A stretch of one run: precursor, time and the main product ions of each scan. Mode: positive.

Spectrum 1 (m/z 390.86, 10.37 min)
148.87 : 100; 278.66 : 65; 166.59 : 44; 260.48 : 12; 380.65 : 6; 259.60 : 6; 277.82 : 4

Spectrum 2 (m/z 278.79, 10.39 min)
204.70 : 100; 148.87 : 50; 166.62 : 47; 204.06 : 30; 242.95 : 19; 268.86 : 18; 246.80 : 15; 192.85 : 5

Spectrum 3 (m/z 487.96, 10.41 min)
243.93 : 100; 244.70 : 76; 341.00 : 67; 488.03 : 62; 216.57 : 23; 146.67 : 14; 352.80 : 12; 341.77 : 10; 225.81 : 7

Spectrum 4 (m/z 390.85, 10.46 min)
148.87 : 100; 278.67 : 67; 166.64 : 50; 260.40 : 13; 259.40 : 6

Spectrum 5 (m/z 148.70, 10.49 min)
116.55 : 100; 134.43 : 50; 148.74 : 45; 130.63 : 21; 120.73 : 12; 138.08 : 5; 129.82 : 4

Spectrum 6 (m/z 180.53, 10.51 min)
162.73 : 100; 122.65 : 53; 120.79 : 34; 165.82 : 32; 104.71 : 29; 103.93 : 25; 161.74 : 19; 83.53 : 19; 134.95 : 17; 166.64 : 15; 144.68 : 15; 148.71 : 13; 147.75 : 12; 134.20 : 11; 151.85 : 7; 105.72 : 5

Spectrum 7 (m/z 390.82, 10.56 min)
148.84 : 100; 278.63 : 63; 166.65 : 62; 380.67 : 18; 260.36 : 15; 390.53 : 5

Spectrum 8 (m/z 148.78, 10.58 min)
116.62 : 100; 148.89 : 36; 134.68 : 27; 134.02 : 14; 129.76 : 6; 130.47 : 5; 116.00 : 5; 114.85 : 5

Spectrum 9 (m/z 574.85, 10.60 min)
330.80 : 100; 574.99 : 62; 428.04 : 45; 470.07 : 22; 539.83 : 18; 225.86 : 17; 470.74 : 13; 557.18 : 13; 341.99 : 9; 243.97 : 9; 558.07 : 7; 312.87 : 6; 418.91 : 6; 314.03 : 5; 211.78 : 5

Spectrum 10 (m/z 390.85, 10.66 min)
148.86 : 100; 278.64 : 71; 166.65 : 57; 260.33 : 17; 380.69 : 8

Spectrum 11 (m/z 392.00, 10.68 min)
148.89 : 100; 278.62 : 93; 166.61 : 47; 260.43 : 36; 279.72 : 11; 149.91 : 7; 112.27 : 6; 244.72 : 5; 391.89 : 5; 259.47 : 5; 167.65 : 4

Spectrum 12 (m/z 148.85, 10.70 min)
116.54 : 100; 134.40 : 55; 148.75 : 37; 120.84 : 12; 120.21 : 11; 138.57 : 8; 132.69 : 7; 84.81 : 6

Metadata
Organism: Pseudomonas aeruginosa
Acquired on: LCQ Advantage
This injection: strain: PA14; treatment: taurolithocholic acid (TLCA)
Study: Biofilm inhibitor taurolithocholic acid alters colony morphology, specialized metabolism, and virulence of Pseudomonas aeruginosa
